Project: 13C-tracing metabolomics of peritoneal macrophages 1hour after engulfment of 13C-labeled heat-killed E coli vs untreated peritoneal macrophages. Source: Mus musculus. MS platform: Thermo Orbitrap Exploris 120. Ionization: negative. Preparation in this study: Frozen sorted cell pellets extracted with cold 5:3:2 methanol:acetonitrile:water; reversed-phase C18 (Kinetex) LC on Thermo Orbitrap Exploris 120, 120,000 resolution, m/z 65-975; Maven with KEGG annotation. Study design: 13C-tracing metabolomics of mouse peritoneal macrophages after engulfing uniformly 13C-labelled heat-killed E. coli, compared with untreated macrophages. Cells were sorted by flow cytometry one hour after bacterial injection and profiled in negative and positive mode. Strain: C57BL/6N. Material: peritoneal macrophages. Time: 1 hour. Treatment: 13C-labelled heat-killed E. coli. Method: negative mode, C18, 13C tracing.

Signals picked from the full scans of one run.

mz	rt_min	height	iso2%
140.012	0.57	7.0e5	-
166.018	0.57	6.4e5	-
165.019	0.57	6.4e5	-
247.094	0.57	4.7e5	-
150.890	0.57	4.0e5	-
237.989	0.57	3.1e5	-
189.004	0.57	2.6e5	-
172.038	0.57	2.5e5	-
168.043	0.57	2.4e5	-
154.869	0.57	2.2e5	-
157.863	0.57	2.0e5	-
208.029	0.57	1.8e5	-
304.034	0.57	1.7e5	-
218.035	0.57	1.5e5	-
66.010	0.57	1.4e5	-
171.947	0.57	1.2e5	-
245.114	0.58	3.0e5	-
98.967	0.58	2.6e5	-
195.811	0.58	1.5e5	-
156.866	0.58	1.3e5	-
356.089	0.58	6.0e5	-
351.073	0.58	3.6e5	-
197.808	0.58	2.2e5	-
218.078	0.58	1.9e5	-
347.053	0.58	1.7e5	-
466.015	0.58	1.6e5	-
404.014	0.58	1.4e5	-
454.067	0.58	1.3e5	-
349.066	0.58	1.0e5	-
173.082	0.58	9.4e4	-
235.974	0.59	4.9e5	-
232.094	0.59	4.8e5	-
191.067	0.59	4.5e5	-
445.981	0.59	3.0e5	-
309.109	0.59	2.1e5	-
161.057	0.59	2.0e5	-
152.887	0.59	1.2e5	-
205.083	0.59	5.1e5	-
175.072	0.59	4.6e5	-
246.110	0.59	2.2e5	-
202.083	0.59	2.0e5	-
219.099	0.59	1.8e5	-
68.014	0.59	1.8e5	-
288.929	0.59	1.7e5	-
273.121	0.59	1.3e5	-
177.968	0.59	1.2e5	-
336.994	0.59	1.0e5	-
239.017	0.60	1.0e6	11
83.025	0.60	4.5e5	-
216.099	0.60	4.4e5	-
214.049	0.60	4.1e5	-
698.079	0.60	3.0e5	-
471.071	0.60	2.8e5	-
196.112	0.60	2.2e5	-
242.027	0.60	1.8e5	-
219.065	0.60	1.3e5	-
86.025	0.60	9.5e4	-
221.958	0.60	9.5e4	-
197.032	0.60	9.9e5	-
221.984	0.60	6.4e5	-
274.141	0.60	2.8e5	-
540.054	0.60	2.8e5	-
260.023	0.60	2.7e5	-
76.031	0.60	2.0e5	-
189.088	0.60	2.0e5	-
243.039	0.60	1.8e5	-
381.110	0.60	1.7e5	-
292.072	0.60	1.7e5	-
159.078	0.60	1.5e5	-
107.045	0.60	1.4e5	-
354.072	0.60	1.3e5	-
181.966	0.60	1.3e5	-
113.036	0.60	1.2e5	-
117.056	0.60	1.2e5	-
118.051	0.60	9.5e5	-
74.025	0.60	7.7e5	-
249.022	0.60	5.5e5	-
102.056	0.60	5.0e5	25
384.088	0.60	3.5e5	-
337.017	0.60	3.3e5	-
316.117	0.60	3.0e5	-
91.050	0.60	2.8e5	-
150.079	0.60	2.8e5	-
238.091	0.60	2.5e5	-
242.080	0.60	2.5e5	-
106.069	0.60	2.4e5	-
127.051	0.60	2.0e5	-
271.004	0.60	1.9e5	-
383.161	0.60	1.8e5	-
377.086	0.60	1.7e5	-
79.957	0.60	1.6e5	-
302.101	0.60	1.5e5	-
223.933	0.60	1.4e5	-
130.051	0.60	1.4e5	-
584.155	0.60	1.3e5	-
79.957	0.60	1.3e5	-
466.124	0.60	1.2e5	-
181.071	0.61	9.8e5	-
217.048	0.61	5.7e5	-
419.171	0.61	4.0e5	-
579.208	0.61	3.0e5	-
174.088	0.61	2.9e5	-
497.172	0.61	2.7e5	-
225.062	0.61	2.7e5	-
357.050	0.61	2.3e5	-
238.088	0.61	2.2e5	-
295.050	0.61	2.2e5	-
194.049	0.61	2.1e5	-
122.064	0.61	1.7e5	-
242.052	0.61	1.3e5	-
439.086	0.61	1.2e5	-
426.162	0.61	1.0e5	-
97.041	0.61	9.8e4	-
277.033	0.61	6.3e5	-
101.024	0.61	4.8e5	-
234.976	0.61	4.4e5	-
119.035	0.61	3.5e5	-
161.046	0.61	3.2e5	-
604.210	0.61	2.2e5	-
194.906	0.61	2.0e5	-
143.035	0.61	1.8e5	-
580.165	0.61	1.4e5	-
443.141	0.61	1.1e5	-
387.115	0.61	1.1e5	-
642.165	0.61	1.0e5	-
126.905	0.62	2.5e5	-
216.854	0.62	2.2e5	-
341.109	0.62	2.0e5	-
401.130	0.62	1.1e5	-
544.189	0.62	1.1e5	-
143.916	0.62	1.0e5	-
126.965	0.62	7.8e5	-
203.104	0.62	7.5e5	-
232.130	0.62	2.9e5	-
285.989	0.62	1.7e5	-
244.130	0.63	1.0e6	-
129.056	0.63	8.0e5	-
173.046	0.63	6.6e5	-
121.088	0.63	6.6e5	-
143.071	0.63	6.5e5	-
137.036	0.63	5.3e5	-
159.066	0.63	4.8e5	-
145.051	0.63	4.7e5	-
219.087	0.63	3.9e5	-
97.066	0.63	2.8e5	-
87.045	0.63	2.4e5	-
202.120	0.63	2.2e5	-
260.136	0.63	2.1e5	-
129.019	0.63	1.0e6	-
359.135	0.63	1.0e6	-
85.029	0.63	1.0e6	-
157.087	0.63	1.0e6	-
285.098	0.63	1.0e6	-
159.103	0.63	9.6e5	-
201.077	0.63	9.3e5	-
164.072	0.63	9.2e5	-
241.072	0.63	9.0e5	-
258.146	0.63	8.8e5	-
183.103	0.63	8.7e5	-
259.082	0.63	8.3e5	-
227.129	0.63	7.7e5	-
347.135	0.63	7.4e5	-
145.087	0.63	6.9e5	-
239.093	0.63	6.9e5	-
247.119	0.63	6.7e5	-
289.093	0.63	6.7e5	-
173.118	0.63	6.3e5	-
261.098	0.63	6.2e5	-
169.087	0.63	6.1e5	-
157.051	0.63	6.0e5	-
173.082	0.63	5.7e5	-
371.135	0.63	5.6e5	-
121.030	0.63	5.5e5	-
243.009	0.63	5.4e5	-
183.066	0.63	5.3e5	-
111.009	0.63	5.1e5	-
229.072	0.63	5.0e5	-
369.120	0.63	4.6e5	-
134.047	0.63	4.6e5	-
239.078	0.63	4.4e5	-
245.067	0.63	4.3e5	-
127.040	0.63	3.8e5	-
101.061	0.63	3.8e5	-
199.061	0.63	3.7e5	-
135.031	0.63	3.6e5	-
307.112	0.63	3.5e5	-
247.082	0.63	3.1e5	-
99.045	0.63	2.9e5	-
155.071	0.63	2.9e5	-
73.029	0.63	2.7e5	-
189.077	0.63	2.5e5	-
210.983	0.64	3.1e5	-
115.076	0.64	2.5e5	-
240.947	0.64	2.8e5	-
212.090	0.64	2.8e5	-
164.957	0.64	2.3e5	-
198.075	0.64	1.6e5	-
221.121	0.64	1.1e5	-
116.972	0.65	1.0e6	-
282.958	0.65	6.9e5	-
